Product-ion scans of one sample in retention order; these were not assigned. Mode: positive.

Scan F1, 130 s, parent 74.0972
74.097/100  56.050/41  57.034/11  58.066/4  58.029/3  57.054/2

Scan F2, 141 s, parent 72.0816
72.082/100  55.055/57  57.058/21  56.058/4  56.050/4

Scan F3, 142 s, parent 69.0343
69.034/100  53.003/19  53.998/1

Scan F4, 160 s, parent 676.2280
107.050/100  122.028/55  228.070/52  108.053/8  229.072/5

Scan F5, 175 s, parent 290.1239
254.103/100  84.082/60  107.050/54  272.115/53  137.060/45  128.071/38  70.066/32  272.150/31  154.087/28  86.097/27  88.040/25  182.082/25  273.119/22  127.039/22

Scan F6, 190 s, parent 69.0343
69.034/100  53.003/18

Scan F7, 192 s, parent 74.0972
74.097/100  56.050/36  57.034/10  58.030/3  57.054/3  58.066/2

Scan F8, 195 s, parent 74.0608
74.061/100  56.050/72  57.034/20  57.054/5  58.030/3  58.066/3

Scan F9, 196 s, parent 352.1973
115.076/100  352.202/86  73.066/47  120.081/39  334.187/34  101.060/28  334.149/26  172.133/25  84.081/23  268.138/22  85.029/22  316.175/20  109.102/20  70.066/18

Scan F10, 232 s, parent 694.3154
128.071/100  191.103/56  491.236/53  138.055/47  676.306/28  694.317/27  320.146/27  126.055/22  144.102/22  84.045/19  173.093/19  72.082/16  168.066/11  492.238/10

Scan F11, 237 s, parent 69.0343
69.034/100  53.003/18

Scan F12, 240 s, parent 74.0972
74.097/100  56.050/30  57.034/7  58.030/4  58.066/2  57.054/2

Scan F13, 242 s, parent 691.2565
85.029/100  229.098/98  349.140/93  673.248/57  187.061/48  127.040/44  163.060/32  188.071/29  97.029/25  130.065/25  144.081/25  691.259/24  109.029/23  205.071/22

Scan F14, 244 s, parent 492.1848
278.114/100  60.057/67  407.157/54  86.036/54  492.185/52  286.083/45  258.088/35  260.103/28  408.158/14  141.066/13  279.118/12  232.109/9  120.045/8  346.140/8

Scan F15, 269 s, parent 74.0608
74.061/100  56.050/71  57.034/16  58.030/6  57.054/3  58.066/3

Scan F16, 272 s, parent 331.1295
173.045/100  331.127/87  130.066/52  170.061/47  98.985/47  86.097/36  254.081/34  85.029/30  271.108/30  182.061/25  228.089/25  208.076/24  184.075/23  180.081/22

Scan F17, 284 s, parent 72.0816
72.082/100  55.055/67  57.058/27  56.050/5  56.059/5  53.040/3

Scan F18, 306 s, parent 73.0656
73.066/100  56.050/48  57.034/12  55.055/9  53.003/2

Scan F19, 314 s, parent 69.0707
53.003/100  69.071/16  53.998/6  54.007/5

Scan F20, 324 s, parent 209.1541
83.050/100  167.144/76  121.102/70  209.153/68  151.112/60  83.086/53  107.086/46  95.050/46  136.076/41  109.065/41  81.071/40  109.102/39  55.055/33  192.102/32

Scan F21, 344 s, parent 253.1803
85.029/100  98.985/99  236.092/71  81.034/66  81.071/65  235.132/63  146.060/61  97.029/61  107.086/61  109.065/60  194.082/59  176.071/57  137.060/55  253.182/54

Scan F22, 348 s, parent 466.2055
216.114/100  363.167/78  234.124/52  381.178/29  466.206/23  364.170/19  217.117/17  86.036/10  235.127/8  319.180/7  260.104/7  382.181/7  83.061/5

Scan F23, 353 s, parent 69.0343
69.034/100  53.003/35  54.006/2

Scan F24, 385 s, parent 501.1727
465.152/100  134.061/58  483.163/57  501.168/55  179.082/40  177.066/34  466.155/32  133.061/26  91.055/25  178.050/22  81.034/22  484.166/21  87.056/20  223.072/19

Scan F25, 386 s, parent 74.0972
74.097/100  56.050/40  57.034/10  58.030/4  57.054/2

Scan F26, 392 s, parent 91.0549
91.055/100  65.040/10  66.043/1

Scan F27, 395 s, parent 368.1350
108.045/100  126.056/82  97.029/62  368.133/60  350.125/40  144.066/35  107.050/31  70.066/22  145.065/22  91.055/21  81.034/19  98.061/19  85.029/18  96.045/15

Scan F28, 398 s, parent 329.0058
98.985/100  174.993/12  176.990/6  107.050/6  252.998/5  285.086/5  224.093/5  311.148/4

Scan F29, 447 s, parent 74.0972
74.097/100  56.050/28  57.034/8  58.030/3  57.054/2

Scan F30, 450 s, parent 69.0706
53.003/100  59.764/5  64.920/5

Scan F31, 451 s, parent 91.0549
91.055/100  65.039/11  66.043/1

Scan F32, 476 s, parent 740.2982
480.198/100  351.156/55  298.092/53  397.162/29  669.250/22  481.199/21  384.140/21  508.190/20  395.348/16  719.293/14  496.172/14  556.692/13  107.049/13  181.099/11

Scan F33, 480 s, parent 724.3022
724.304/100  480.197/37  351.154/36  298.090/24  397.159/15  508.191/11  368.144/9  481.200/8  226.069/7  352.156/6  297.106/5  653.267/5  379.148/4  378.164/3

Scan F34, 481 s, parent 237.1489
237.148/100  95.086/52  87.045/41  219.138/41  93.071/37  173.133/33  67.055/32  81.071/30  107.086/29  159.117/25  131.086/22  117.071/21  135.081/20  91.055/20

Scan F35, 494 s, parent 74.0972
74.097/100  56.050/23  57.034/5  58.030/2  57.054/2

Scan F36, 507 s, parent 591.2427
307.116/100  232.071/24  308.120/18  70.066/12

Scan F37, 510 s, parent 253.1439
253.142/100  181.087/92  109.066/82  121.065/65  217.123/62  235.133/62  93.071/49  81.034/48  81.071/42  91.055/35  193.123/34  107.086/31  95.086/26  79.055/26

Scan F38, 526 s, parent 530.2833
107.050/100  263.053/45  72.082/21  284.161/8  185.093/4

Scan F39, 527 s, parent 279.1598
120.081/100  149.024/14  121.085/10  86.097/5

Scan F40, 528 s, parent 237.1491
93.071/100  81.071/96  237.147/92  95.086/78  133.102/70  67.055/52  107.086/52  151.112/51  105.071/50  109.102/48  219.139/46  71.050/41  69.071/38  173.133/38

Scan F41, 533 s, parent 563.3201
72.082/100  462.273/25  183.113/24  296.198/9  379.235/9  463.275/8

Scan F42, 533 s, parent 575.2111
575.204/100  86.097/14  72.081/13  107.050/8  70.066/8  137.060/8  531.380/7  200.810/7  84.081/7  259.838/6  121.066/6  78.879/6  90.861/5

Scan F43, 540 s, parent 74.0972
74.097/100  56.050/22  57.034/5  58.030/2  57.054/1

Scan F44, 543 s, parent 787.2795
787.280/100  205.048/69  131.049/20  206.052/9  429.156/9  377.123/7  415.139/6  103.055/3  445.151/3

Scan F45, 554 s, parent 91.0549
91.055/100  65.040/10  66.043/1

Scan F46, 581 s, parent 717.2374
205.048/100  717.237/72  279.085/13  206.051/8  107.050/8

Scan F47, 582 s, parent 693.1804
693.181/100  107.050/25  425.086/9  531.127/6  263.033/2  587.142/2  108.053/2  532.132/1  237.045/1  426.090/1

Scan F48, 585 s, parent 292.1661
131.050/100  103.055/15  149.060/7  99.045/4

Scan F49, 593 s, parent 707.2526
137.060/100  247.058/61  409.112/35  545.172/11  481.199/10  351.153/9  445.184/9  248.062/9  203.053/8  352.156/6  298.090/6  189.053/6  138.064/6  480.196/6

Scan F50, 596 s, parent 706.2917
706.293/100  137.060/41  480.197/36  351.154/33  298.091/21  247.059/14  350.133/14  409.112/13  397.160/12  508.191/8  481.201/7  352.156/6  305.111/5  545.167/5

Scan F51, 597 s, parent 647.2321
647.224/100  167.071/23  107.049/13  123.044/11  187.108/9  209.082/9  86.097/9  70.066/8  137.060/8  242.092/6  104.871/5

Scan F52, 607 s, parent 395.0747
395.074/100  377.147/2  181.050/2  85.029/2  105.019/2  271.082/1  72.082/1  167.071/1  87.008/1  218.057/1  70.066/1  263.077/1  246.052/1  153.950/1

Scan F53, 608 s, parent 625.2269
625.224/100  205.048/71  206.051/5  167.070/5  428.148/4  175.037/4

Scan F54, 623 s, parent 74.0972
74.097/100  56.050/22  57.034/5  58.030/2  57.054/2

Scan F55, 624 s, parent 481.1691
137.060/100  481.169/69  435.164/18  107.050/12  297.112/8  285.113/7  265.087/7  275.111/6  138.063/6  436.167/5  421.165/5  433.166/5

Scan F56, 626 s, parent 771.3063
771.305/100  547.255/29  609.252/17  548.254/6  107.050/5  70.066/4  311.148/3  363.334/3  529.870/3

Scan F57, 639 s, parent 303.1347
271.098/100  211.076/73  285.124/68  258.113/67  239.071/38  257.129/36  183.081/34  272.102/32  137.060/29  107.050/27  243.099/26  165.070/22  151.076/20  212.080/19

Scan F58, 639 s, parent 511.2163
137.060/100  179.071/15  107.050/14  511.217/13  108.053/5

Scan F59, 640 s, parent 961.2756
961.277/100  107.050/16  425.086/4  693.183/3  263.033/2  531.132/2  108.053/1  718.908/1

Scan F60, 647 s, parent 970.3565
137.060/100  107.050/59  138.063/10  970.363/9

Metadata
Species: Cyrtopodium glutiniferum
Acquired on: Q Exactive Plus
Preparation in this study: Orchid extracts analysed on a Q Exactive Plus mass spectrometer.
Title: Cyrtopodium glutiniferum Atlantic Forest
